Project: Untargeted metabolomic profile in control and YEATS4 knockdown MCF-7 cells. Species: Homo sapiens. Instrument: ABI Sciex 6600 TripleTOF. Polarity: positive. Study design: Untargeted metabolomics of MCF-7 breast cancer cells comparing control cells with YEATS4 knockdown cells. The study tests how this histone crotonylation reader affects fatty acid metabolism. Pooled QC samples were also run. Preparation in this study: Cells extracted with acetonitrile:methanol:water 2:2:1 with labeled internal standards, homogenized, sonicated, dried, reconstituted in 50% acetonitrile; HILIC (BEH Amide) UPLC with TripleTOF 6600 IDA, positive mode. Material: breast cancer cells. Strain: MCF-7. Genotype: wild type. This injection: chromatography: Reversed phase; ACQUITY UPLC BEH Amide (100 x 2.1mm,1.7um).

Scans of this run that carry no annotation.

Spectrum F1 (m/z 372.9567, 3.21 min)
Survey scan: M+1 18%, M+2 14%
(51.964,200); (71.087,200); (72.077,200); (75.090,200); (78.026,200); (84.921,200); (111.050,400); (123.056,599); (172.951,400); (196.952,400); (214.960,999); (229.866,400); (235.116,400); (255.171,400); (256.970,599); (267.105,400); (270.924,599); (312.935,799)

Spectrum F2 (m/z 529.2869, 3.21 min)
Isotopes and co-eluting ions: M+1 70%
(86.035,333); (101.041,333); (120.084,999); (165.139,333); (173.942,333); (182.088,666); (184.854,333); (190.883,333); (192.929,333); (201.128,333); (206.779,333); (207.123,333); (214.258,333); (221.236,333); (235.125,333); (283.226,333); (285.952,333); (329.178,666)

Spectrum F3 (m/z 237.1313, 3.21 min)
(46.017,112); (49.909,112); (51.905,112); (69.039,112); (76.888,112); (77.041,131); (82.057,112); (82.879,112); (90.030,112); (103.057,262); (107.064,131); (108.046,393); (120.084,999); (125.073,799); (128.002,131); (149.196,131); (174.894,131); (176.057,131)

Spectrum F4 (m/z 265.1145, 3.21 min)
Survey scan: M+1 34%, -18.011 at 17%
(46.066,29); (56.051,29); (70.028,29); (77.044,58); (82.031,146); (84.048,87); (112.043,87); (120.083,261); (122.075,58); (125.077,58); (136.064,999); (148.065,58); (176.063,58); (178.077,117); (196.966,87); (217.092,58); (223.985,180); (229.094,58)

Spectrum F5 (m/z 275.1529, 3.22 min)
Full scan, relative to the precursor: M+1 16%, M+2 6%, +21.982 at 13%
(67.053,135); (85.033,876); (86.008,396); (86.991,135); (93.068,135); (95.088,135); (97.012,505); (109.107,225); (111.123,135); (132.011,406); (135.082,453); (136.064,135); (137.105,135); (151.064,180); (154.128,466); (169.079,253); (212.120,999); (230.129,298)

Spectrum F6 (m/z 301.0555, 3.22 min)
(58.066,666); (70.896,333); (86.006,333); (97.012,333); (98.979,666); (100.925,333); (119.142,333); (132.016,666); (136.067,333); (154.130,666); (158.985,333); (169.119,333); (174.952,333); (204.948,333); (212.122,666); (218.954,999); (225.005,333); (241.006,333)

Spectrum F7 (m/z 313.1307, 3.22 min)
(58.889,500); (85.107,500); (91.057,500); (98.979,500); (120.058,500); (121.027,500); (127.024,500); (134.058,500); (136.079,999); (149.024,500); (162.187,500); (164.070,500); (188.040,428); (189.986,428); (192.894,428); (214.921,500); (223.124,999); (235.110,999)

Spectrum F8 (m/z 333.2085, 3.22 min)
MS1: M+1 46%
(59.062,999); (98.985,999); (132.009,500); (195.118,500); (198.995,500); (203.990,500); (208.901,500); (212.110,500); (218.956,500); (220.086,428); (224.028,428); (228.900,428); (233.067,500); (251.048,500); (275.139,500); (295.868,500); (307.322,500); (318.040,500)

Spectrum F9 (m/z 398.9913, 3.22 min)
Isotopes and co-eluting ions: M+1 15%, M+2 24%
(57.069,174); (86.096,174); (88.046,174); (98.976,174); (101.065,174); (129.103,174); (150.188,174); (180.986,174); (209.140,174); (231.972,174); (240.984,174); (256.973,999); (274.985,348); (285.914,174); (312.923,174); (314.134,174); (320.850,174); (340.929,522)

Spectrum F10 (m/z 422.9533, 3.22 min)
(59.063,500); (151.849,500); (167.844,500); (224.145,500); (256.973,500); (258.961,500); (276.259,500); (277.007,428); (279.088,428); (282.309,428); (282.867,428); (286.266,428); (296.960,999); (334.886,500); (336.944,500); (340.921,500); (349.711,500); (374.920,500)

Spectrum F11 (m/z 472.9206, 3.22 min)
(70.064,500); (104.059,250); (152.902,500); (155.031,250); (183.150,999); (184.015,250); (211.151,500); (213.964,250); (215.057,250); (245.136,250); (256.968,749); (263.151,749); (274.976,250); (291.097,250); (307.199,250); (308.711,250); (311.053,250); (342.196,500)

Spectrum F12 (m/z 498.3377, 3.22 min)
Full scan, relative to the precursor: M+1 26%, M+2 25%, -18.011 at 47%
(42.969,500); (62.060,500); (114.093,500); (183.167,500); (199.969,500); (242.043,500); (254.267,500); (256.975,999); (258.988,500); (297.214,500); (300.148,500); (301.801,500); (323.196,500); (327.770,500); (339.293,500); (346.311,500); (368.960,500); (390.161,500)

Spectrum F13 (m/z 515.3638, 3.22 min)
(89.012,500); (101.080,999); (112.901,500); (227.989,500); (230.124,500); (231.108,500); (243.151,500); (265.257,500); (268.231,500); (313.199,500); (313.736,428); (316.113,428); (329.199,500); (355.046,500); (414.992,500); (428.932,500); (451.234,999); (471.887,500)

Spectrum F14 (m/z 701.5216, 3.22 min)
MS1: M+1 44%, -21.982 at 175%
(63.957,146); (94.997,146); (99.901,146); (204.096,146); (330.822,146); (347.408,146); (352.688,146); (375.658,292); (423.012,146); (450.189,125); (492.520,125); (505.450,125); (506.519,125); (579.836,146); (598.859,146); (659.993,146); (661.746,146); (701.530,999)

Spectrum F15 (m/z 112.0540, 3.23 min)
(40.016,118); (41.939,137); (43.032,137); (43.914,118); (45.005,118); (51.013,118); (52.020,137); (67.033,411); (68.013,411); (69.049,274); (81.050,137); (82.043,137); (83.057,137); (84.066,137); (89.945,137); (94.044,411); (95.026,999); (112.052,274)

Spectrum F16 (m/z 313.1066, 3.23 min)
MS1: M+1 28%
(72.083,999); (95.029,999); (117.958,999); (128.956,999); (136.080,999); (204.112,856); (204.872,856); (205.136,856); (206.802,856); (207.062,999); (208.966,999); (209.098,856); (210.194,856); (223.078,999); (229.997,999); (235.839,999); (241.134,999); (281.002,999)

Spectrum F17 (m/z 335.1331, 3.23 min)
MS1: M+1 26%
(63.060,79); (73.084,79); (130.069,79); (209.191,79); (219.110,68); (220.846,68); (224.059,68); (226.007,68); (226.235,68); (226.745,68); (227.156,68); (227.783,68); (242.225,79); (253.144,79); (262.076,79); (289.117,79); (325.023,79); (335.133,999)

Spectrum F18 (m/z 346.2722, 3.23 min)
(60.081,333); (74.097,666); (85.028,999); (86.098,333); (98.986,999); (103.045,333); (139.016,333); (156.973,666); (174.996,333); (185.160,333); (187.118,333); (195.953,333); (198.987,333); (199.769,285); (200.982,285); (204.102,285); (335.113,666); (346.269,666)

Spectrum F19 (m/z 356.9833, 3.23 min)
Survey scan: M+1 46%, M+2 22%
(81.993,666); (85.029,333); (98.987,333); (112.079,333); (138.986,333); (154.937,333); (170.809,333); (173.146,333); (198.961,333); (212.927,333); (214.954,666); (226.030,333); (238.927,333); (251.133,333); (255.949,333); (256.966,333); (257.976,999); (259.205,333)

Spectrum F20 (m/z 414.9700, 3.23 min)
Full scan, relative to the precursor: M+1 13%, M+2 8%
(72.080,171); (98.980,256); (182.132,171); (185.133,85); (214.958,85); (215.957,85); (237.892,85); (256.975,999); (274.983,85); (280.101,85); (286.164,85); (288.816,85); (296.957,85); (313.928,85); (343.240,85); (355.125,85); (373.963,85); (387.384,171)

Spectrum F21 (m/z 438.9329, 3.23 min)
(80.952,333); (94.856,333); (106.008,333); (122.950,333); (147.952,333); (162.796,333); (167.139,333); (218.933,333); (236.893,333); (240.014,333); (250.750,333); (256.970,999); (271.908,333); (275.904,333); (295.885,333); (312.942,666); (352.938,999); (356.971,666)

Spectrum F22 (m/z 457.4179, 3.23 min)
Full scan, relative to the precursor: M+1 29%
(44.943,250); (98.980,250); (116.071,500); (149.137,250); (158.096,250); (181.087,250); (206.040,250); (214.963,250); (223.076,250); (251.226,250); (256.975,500); (264.715,250); (264.902,250); (282.283,250); (372.950,250); (380.330,250); (398.348,999); (408.919,250)

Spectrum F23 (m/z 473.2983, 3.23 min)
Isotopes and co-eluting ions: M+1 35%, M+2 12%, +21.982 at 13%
(96.918,250); (137.066,250); (183.156,749); (211.149,999); (217.150,749); (226.261,250); (245.140,250); (256.975,500); (263.155,500); (270.744,250); (302.175,250); (312.930,250); (342.194,500); (352.981,250); (355.075,250); (376.227,250); (386.912,250); (457.407,749)

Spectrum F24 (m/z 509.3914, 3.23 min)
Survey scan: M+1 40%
(81.081,147); (114.895,147); (115.955,147); (159.987,147); (183.150,147); (184.081,999); (203.996,147); (208.251,294); (229.275,147); (234.994,147); (262.001,147); (340.885,147); (347.361,147); (435.025,147); (449.346,147); (451.219,147); (473.216,147); (500.166,147)

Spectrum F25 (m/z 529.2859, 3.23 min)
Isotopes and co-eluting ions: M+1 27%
(120.084,500); (133.134,500); (263.244,500); (286.780,500); (290.359,500); (298.019,500); (314.675,428); (319.189,428); (321.389,428); (322.262,428); (324.263,500); (329.155,999); (349.930,500); (357.056,500); (428.976,500); (449.534,500); (479.495,500); (504.964,500)

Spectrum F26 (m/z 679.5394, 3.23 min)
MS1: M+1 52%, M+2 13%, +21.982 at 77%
(45.026,500); (85.979,500); (86.875,500); (90.038,500); (95.096,500); (324.977,500); (361.259,999); (371.453,500); (389.099,500); (399.364,500); (503.774,500); (549.759,500); (550.821,500); (552.950,500); (553.958,500); (555.779,500); (565.599,999); (595.013,500)

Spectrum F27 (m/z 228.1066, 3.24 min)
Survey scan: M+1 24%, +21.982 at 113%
(56.966,13); (69.047,13); (73.030,26); (74.931,13); (81.055,13); (94.039,26); (95.025,39); (98.980,39); (112.053,999); (113.998,13); (114.895,13); (119.035,13); (128.037,13); (151.046,11); (171.866,13); (177.116,13); (186.043,13); (196.948,13)

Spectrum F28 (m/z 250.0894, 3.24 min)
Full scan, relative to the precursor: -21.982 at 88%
(41.037,66); (43.020,66); (59.052,66); (98.979,999); (101.068,66); (107.956,66); (134.040,133); (145.074,66); (147.829,66); (148.061,66); (149.099,66); (150.086,66); (151.002,57); (153.962,57); (154.928,57); (157.900,57); (215.847,66); (232.152,66)

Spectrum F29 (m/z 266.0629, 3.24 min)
(56.965,109); (57.069,109); (73.028,54); (82.027,109); (98.978,163); (100.050,109); (103.920,54); (113.045,54); (122.064,54); (123.075,54); (136.065,766); (137.069,163); (145.057,54); (147.064,54); (150.058,999); (154.944,54); (164.971,54); (167.080,54)

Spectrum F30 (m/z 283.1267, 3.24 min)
(41.026,87); (50.989,87); (58.006,87); (81.048,87); (98.980,175); (102.864,87); (114.962,87); (119.038,87); (123.084,175); (136.065,999); (144.051,175); (148.058,87); (150.072,87); (156.978,87); (200.984,175); (209.177,87); (220.115,175); (241.999,262)

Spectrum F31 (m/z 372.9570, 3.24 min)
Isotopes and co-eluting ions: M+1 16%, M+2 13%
(98.984,200); (123.058,200); (169.866,400); (193.082,200); (210.162,200); (210.967,200); (213.853,200); (214.964,999); (215.855,200); (254.922,200); (256.983,799); (266.852,200); (270.908,200); (274.982,200); (280.282,200); (284.869,200); (290.933,200); (312.925,400)

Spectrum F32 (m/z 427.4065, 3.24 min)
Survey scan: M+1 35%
(72.083,500); (85.092,250); (107.074,250); (114.993,250); (137.126,250); (144.100,999); (161.143,250); (180.999,250); (214.968,250); (268.998,250); (283.041,214); (338.346,250); (344.751,250); (367.398,250); (382.267,250); (409.342,250); (410.392,749); (427.402,749)

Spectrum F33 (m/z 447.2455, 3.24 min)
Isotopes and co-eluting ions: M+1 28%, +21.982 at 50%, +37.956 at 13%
(71.086,406); (85.104,135); (86.100,999); (92.885,135); (149.025,406); (161.105,135); (174.051,135); (180.977,135); (185.122,135); (218.193,135); (259.164,135); (268.938,135); (287.161,271); (314.171,135); (348.346,135); (369.824,135); (381.347,135); (410.383,271)

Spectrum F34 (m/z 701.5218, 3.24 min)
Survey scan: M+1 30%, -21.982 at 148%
(50.001,999); (98.039,999); (149.024,999); (206.014,999); (209.122,999); (222.075,999); (272.010,999); (501.590,856); (504.508,856); (505.017,856); (534.107,999); (563.755,999); (572.834,999); (588.953,999); (598.762,999); (604.073,999); (609.231,999); (645.883,999)

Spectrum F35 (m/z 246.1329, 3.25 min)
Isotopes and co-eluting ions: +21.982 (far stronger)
(84.998,500); (98.078,500); (103.062,761); (106.927,262); (107.054,761); (108.992,262); (111.082,262); (113.006,500); (115.077,262); (115.994,262); (120.084,999); (123.011,262); (126.027,262); (126.869,262); (136.069,500); (162.095,500); (199.080,500); (230.148,500)

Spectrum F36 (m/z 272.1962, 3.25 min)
(46.065,158); (57.071,158); (60.082,158); (75.026,654); (83.087,158); (85.032,999); (97.102,158); (98.979,240); (109.993,158); (112.053,240); (117.074,158); (135.121,158); (136.069,158); (152.083,158); (165.989,158); (166.995,240); (168.010,158); (178.993,158)

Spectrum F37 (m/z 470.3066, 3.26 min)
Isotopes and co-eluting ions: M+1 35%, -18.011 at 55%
(44.052,999); (62.063,999); (148.054,999); (155.014,999); (156.074,523); (156.953,523); (167.815,523); (168.895,523); (256.972,999); (259.848,999); (329.267,999); (340.926,999); (348.034,999); (374.922,999); (386.859,999); (401.250,999); (417.848,999); (446.410,999)

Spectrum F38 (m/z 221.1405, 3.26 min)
(42.991,428); (62.983,999); (72.081,500); (98.930,428); (102.971,428); (104.059,428); (123.080,500); (147.964,428); (150.175,428); (151.167,428); (152.192,428); (153.020,428); (154.928,428); (155.865,428); (158.887,428); (161.100,500); (177.140,500); (204.092,500)

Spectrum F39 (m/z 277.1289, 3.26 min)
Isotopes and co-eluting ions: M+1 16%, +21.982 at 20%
(76.039,281); (80.945,140); (84.046,561); (91.056,140); (94.046,140); (98.978,999); (112.083,140); (119.064,140); (120.084,912); (131.047,140); (149.019,140); (157.045,421); (166.094,421); (167.217,120); (185.049,140); (205.772,140); (221.136,140); (260.073,140)

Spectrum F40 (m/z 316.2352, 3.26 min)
(44.050,500); (59.067,250); (86.100,999); (90.034,250); (95.084,250); (98.980,250); (150.055,250); (157.133,250); (160.078,250); (161.975,250); (190.910,250); (192.883,250); (193.127,250); (198.971,250); (200.761,250); (214.962,749); (234.957,250); (256.968,500)

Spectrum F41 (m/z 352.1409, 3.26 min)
(67.032,500); (102.093,500); (121.884,500); (140.073,999); (192.034,500); (243.282,428); (243.868,428); (244.116,428); (245.816,428); (247.266,428); (247.976,428); (249.903,428); (253.121,428); (286.045,500); (304.059,500); (328.194,500); (348.750,500); (352.136,999)

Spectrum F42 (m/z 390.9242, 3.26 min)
(41.041,77); (57.070,77); (71.087,153); (98.922,153); (104.911,77); (115.846,77); (149.027,999); (156.078,77); (167.039,77); (174.021,77); (176.935,77); (192.034,77); (205.003,77); (240.114,77); (256.966,153); (290.883,77); (293.258,77); (342.857,77)

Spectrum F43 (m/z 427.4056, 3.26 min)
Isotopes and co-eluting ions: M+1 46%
(72.087,333); (101.056,333); (111.063,333); (143.977,333); (144.105,333); (149.024,666); (161.131,666); (174.914,333); (194.171,333); (227.270,333); (275.841,333); (282.904,333); (301.203,333); (329.084,333); (334.161,333); (338.357,333); (341.965,333); (410.395,999)

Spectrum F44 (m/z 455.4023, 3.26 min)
(60.034,108); (80.939,108); (115.113,108); (116.074,108); (127.892,108); (206.076,108); (221.266,108); (224.796,108); (256.968,999); (261.709,108); (264.054,108); (274.985,108); (312.922,108); (327.808,108); (352.846,108); (373.944,108); (410.378,216); (455.407,216)

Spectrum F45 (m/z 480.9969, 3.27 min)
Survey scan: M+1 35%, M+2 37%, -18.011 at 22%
(93.891,200); (125.968,200); (180.979,200); (186.814,200); (223.073,200); (233.234,200); (256.977,999); (295.209,200); (296.950,200); (314.181,200); (317.982,200); (330.178,200); (336.905,200); (338.977,200); (340.311,200); (351.348,200); (354.881,200); (398.993,799)

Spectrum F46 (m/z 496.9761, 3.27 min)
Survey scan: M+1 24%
(72.890,146); (117.104,146); (151.913,146); (163.038,146); (180.984,146); (184.070,146); (243.085,146); (256.970,999); (265.840,146); (266.760,292); (272.729,146); (274.980,146); (312.935,146); (328.819,146); (338.980,989); (394.953,292); (414.963,585); (437.059,292)

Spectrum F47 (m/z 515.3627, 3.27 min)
(58.986,500); (73.014,500); (101.072,999); (122.048,500); (129.056,500); (143.023,999); (145.884,500); (151.140,500); (157.886,500); (163.888,500); (231.057,500); (235.862,500); (243.729,500); (265.117,500); (290.021,500); (291.012,500); (299.048,500); (414.971,999)

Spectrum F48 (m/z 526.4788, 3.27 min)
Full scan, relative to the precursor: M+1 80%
(47.947,200); (54.933,200); (100.078,200); (102.114,200); (104.102,200); (205.137,200); (233.138,200); (268.077,200); (281.273,200); (290.715,200); (312.202,200); (345.169,200); (352.136,200); (362.946,200); (378.835,200); (410.341,200); (416.284,200); (526.473,999)

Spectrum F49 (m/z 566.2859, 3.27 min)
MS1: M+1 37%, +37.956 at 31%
(66.085,500); (75.049,500); (76.876,500); (120.081,500); (169.063,500); (187.860,500); (227.175,500); (251.770,500); (282.807,500); (315.114,500); (321.122,500); (352.859,500); (374.120,500); (376.437,500); (390.924,500); (441.790,500); (446.992,500); (526.496,999)

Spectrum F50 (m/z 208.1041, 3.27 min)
(57.074,155); (59.049,155); (67.965,77); (71.064,77); (84.999,232); (91.057,155); (98.065,77); (98.973,77); (106.969,155); (111.007,77); (113.003,77); (119.059,77); (123.075,77); (126.025,155); (137.059,155); (178.128,155); (192.145,309); (193.150,999)

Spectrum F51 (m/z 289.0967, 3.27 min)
(46.064,500); (47.936,500); (55.046,500); (109.995,500); (117.070,500); (136.077,500); (139.123,500); (145.977,500); (147.981,500); (154.914,500); (163.047,500); (172.927,500); (177.200,500); (180.182,500); (186.899,500); (188.846,500); (192.134,500); (270.924,999)

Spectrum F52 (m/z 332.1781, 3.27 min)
(44.995,333); (46.963,333); (72.095,333); (82.976,333); (86.096,666); (98.975,333); (142.885,333); (173.134,999); (189.043,666); (195.089,666); (230.062,333); (231.893,333); (232.934,333); (241.091,333); (259.133,333); (261.000,333); (296.952,333); (310.728,333)

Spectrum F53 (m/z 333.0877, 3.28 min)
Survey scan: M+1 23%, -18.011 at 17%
(56.948,333); (59.064,333); (60.047,333); (86.104,333); (92.048,333); (98.986,666); (123.920,333); (150.067,333); (159.093,333); (173.125,333); (174.029,999); (179.008,333); (182.973,333); (190.841,333); (192.036,666); (204.036,666); (220.028,999); (230.060,666)

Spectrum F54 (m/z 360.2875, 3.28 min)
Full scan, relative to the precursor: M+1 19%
(58.075,65); (60.084,130); (81.077,65); (83.087,130); (85.030,999); (97.100,130); (103.040,65); (108.024,65); (116.057,65); (121.106,130); (125.087,65); (129.095,65); (144.104,65); (163.151,130); (181.177,65); (199.173,130); (214.960,442); (256.975,130)

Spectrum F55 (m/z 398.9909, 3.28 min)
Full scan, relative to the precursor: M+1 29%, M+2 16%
(59.061,233); (71.088,117); (74.013,117); (85.032,117); (92.129,117); (98.973,117); (175.174,117); (180.986,233); (214.964,117); (218.062,117); (220.777,117); (225.040,117); (236.301,117); (256.981,999); (261.907,117); (270.973,117); (312.925,233); (340.934,583)

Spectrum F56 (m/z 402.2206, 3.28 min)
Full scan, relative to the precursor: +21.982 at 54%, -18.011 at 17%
(86.095,500); (87.097,500); (116.068,500); (118.917,500); (146.067,500); (151.024,500); (180.979,500); (198.981,500); (201.993,500); (205.967,500); (214.956,500); (231.018,500); (256.988,999); (283.978,999); (286.306,500); (300.959,500); (331.679,500); (336.913,500)

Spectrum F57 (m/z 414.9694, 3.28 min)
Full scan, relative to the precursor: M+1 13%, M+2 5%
(46.005,53); (92.982,53); (108.901,53); (129.063,53); (141.106,53); (176.171,53); (207.216,53); (214.964,105); (239.988,53); (253.877,53); (256.972,999); (274.983,158); (293.697,53); (305.988,53); (307.733,53); (312.942,53); (315.209,53); (352.869,105)

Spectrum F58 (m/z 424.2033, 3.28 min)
(74.979,500); (97.930,500); (114.068,500); (135.079,500); (163.138,999); (174.081,500); (187.953,500); (195.122,500); (202.907,500); (219.934,500); (240.992,500); (256.977,999); (280.974,500); (282.918,500); (291.236,500); (291.941,500); (343.023,999); (424.203,999)

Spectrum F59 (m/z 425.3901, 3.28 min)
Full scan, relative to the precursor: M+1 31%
(72.086,999); (104.075,999); (134.992,999); (138.126,999); (144.109,999); (150.846,999); (198.117,999); (226.984,999); (283.015,999); (302.353,999); (304.117,999); (311.921,999); (326.819,999); (329.390,999); (329.788,999); (332.078,999); (389.875,999); (395.883,999)

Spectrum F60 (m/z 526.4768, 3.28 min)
(93.928,150); (100.080,150); (156.951,150); (171.143,150); (175.880,150); (213.147,150); (274.098,150); (310.994,150); (330.030,150); (350.745,150); (362.943,150); (367.003,150); (374.852,150); (379.448,150); (384.921,150); (393.170,150); (410.381,300); (526.473,999)

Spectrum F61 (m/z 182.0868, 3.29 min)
(47.043,38); (54.988,75); (55.980,38); (56.965,75); (58.957,75); (71.954,75); (82.998,150); (91.059,38); (93.884,38); (94.033,38); (95.049,38); (98.979,999); (99.980,512); (101.011,75); (111.007,113); (115.056,38); (137.053,113); (141.046,75)

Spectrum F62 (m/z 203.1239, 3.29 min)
(58.955,250); (70.066,250); (71.954,500); (78.936,250); (83.002,500); (85.026,250); (89.033,250); (91.059,250); (98.978,999); (99.991,250); (101.950,749); (102.941,250); (105.036,250); (111.011,500); (132.045,500); (158.100,500); (171.075,500); (186.095,500)

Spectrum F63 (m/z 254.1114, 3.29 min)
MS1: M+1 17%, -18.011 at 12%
(43.021,12); (45.035,23); (45.957,12); (46.065,12); (47.899,12); (57.072,12); (83.004,12); (87.048,12); (91.056,92); (95.052,12); (96.862,12); (107.052,23); (119.052,231); (123.045,47); (136.079,999); (147.049,35); (158.978,23); (165.061,35)

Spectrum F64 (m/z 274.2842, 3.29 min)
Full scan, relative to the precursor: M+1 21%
(43.055,325); (70.071,163); (71.089,163); (76.027,163); (85.029,999); (88.078,325); (95.088,325); (98.975,488); (102.093,163); (106.092,163); (109.104,163); (113.063,325); (119.033,163); (123.041,163); (136.079,651); (141.927,163); (148.894,163); (256.270,325)

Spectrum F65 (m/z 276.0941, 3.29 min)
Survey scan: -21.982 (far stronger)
(71.073,500); (98.978,999); (110.109,500); (156.948,500); (158.033,500); (171.072,500); (171.865,500); (174.127,500); (175.095,500); (184.200,999); (197.094,500); (213.131,500); (215.969,500); (234.189,999); (239.061,500); (241.119,500); (247.019,500); (264.923,500)

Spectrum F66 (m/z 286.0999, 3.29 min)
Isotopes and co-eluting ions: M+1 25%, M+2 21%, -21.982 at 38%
(56.990,500); (65.985,500); (67.932,500); (69.069,500); (81.102,500); (102.987,500); (112.055,500); (135.121,500); (136.069,500); (143.034,999); (143.955,500); (151.062,500); (166.058,500); (183.973,428); (195.940,500); (213.995,500); (239.725,500); (269.116,500)

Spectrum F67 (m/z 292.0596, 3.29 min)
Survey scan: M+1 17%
(46.065,999); (55.062,500); (57.068,500); (113.057,500); (133.038,500); (149.117,500); (151.991,500); (162.087,500); (186.058,428); (186.874,428); (187.037,428); (187.959,428); (197.238,500); (201.054,500); (223.994,500); (232.795,500); (241.862,500); (275.148,500)

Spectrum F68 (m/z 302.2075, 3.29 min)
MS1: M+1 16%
(44.052,749); (57.051,250); (59.056,250); (71.086,500); (85.028,749); (98.980,500); (102.965,250); (112.915,250); (122.099,250); (135.095,500); (140.020,250); (144.018,250); (145.052,500); (156.939,250); (162.078,500); (175.933,500); (202.111,999); (260.964,749)

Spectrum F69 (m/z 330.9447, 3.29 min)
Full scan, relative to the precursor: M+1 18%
(59.062,333); (95.085,666); (98.989,999); (106.140,333); (159.050,333); (196.926,333); (214.963,666); (217.932,285); (224.089,285); (225.106,285); (227.919,333); (229.111,333); (270.931,666); (295.221,333); (302.192,333); (312.930,333); (322.933,333); (327.884,333)

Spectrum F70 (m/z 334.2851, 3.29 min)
(53.946,500); (84.083,500); (91.055,500); (98.978,500); (102.887,500); (147.088,999); (179.080,500); (179.231,500); (188.831,500); (189.092,500); (191.082,500); (211.082,500); (227.792,500); (231.008,500); (232.930,999); (234.925,500); (242.209,500); (251.077,500)

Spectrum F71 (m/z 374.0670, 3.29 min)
(40.024,500); (46.945,500); (80.955,500); (99.932,500); (107.052,500); (113.097,500); (129.058,500); (174.029,500); (177.029,500); (192.041,999); (193.051,500); (196.932,500); (203.112,500); (204.042,500); (214.954,500); (230.037,500); (239.301,500); (256.970,999)

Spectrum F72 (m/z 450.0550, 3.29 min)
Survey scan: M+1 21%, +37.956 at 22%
(58.958,500); (141.138,500); (173.064,500); (174.031,500); (198.935,500); (216.225,500); (268.213,500); (269.082,500); (288.888,500); (300.942,500); (318.015,999); (320.128,500); (322.938,500); (341.747,500); (343.670,500); (387.885,500); (390.020,500); (433.210,500)

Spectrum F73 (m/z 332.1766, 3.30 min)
(71.093,159); (86.102,477); (98.989,318); (107.941,159); (111.038,159); (128.120,159); (132.103,159); (133.089,159); (136.905,159); (143.827,159); (149.079,159); (154.130,159); (156.939,159); (164.126,159); (169.067,159); (173.135,999); (231.902,318); (279.751,318)

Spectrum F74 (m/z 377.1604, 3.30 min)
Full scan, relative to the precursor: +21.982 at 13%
(45.034,62); (57.037,42); (69.035,62); (99.046,83); (107.034,21); (115.000,42); (144.006,42); (172.093,62); (198.074,83); (200.093,83); (214.954,42); (243.098,999); (256.970,174); (257.121,42); (261.055,42); (315.129,42); (359.152,104); (377.163,510)
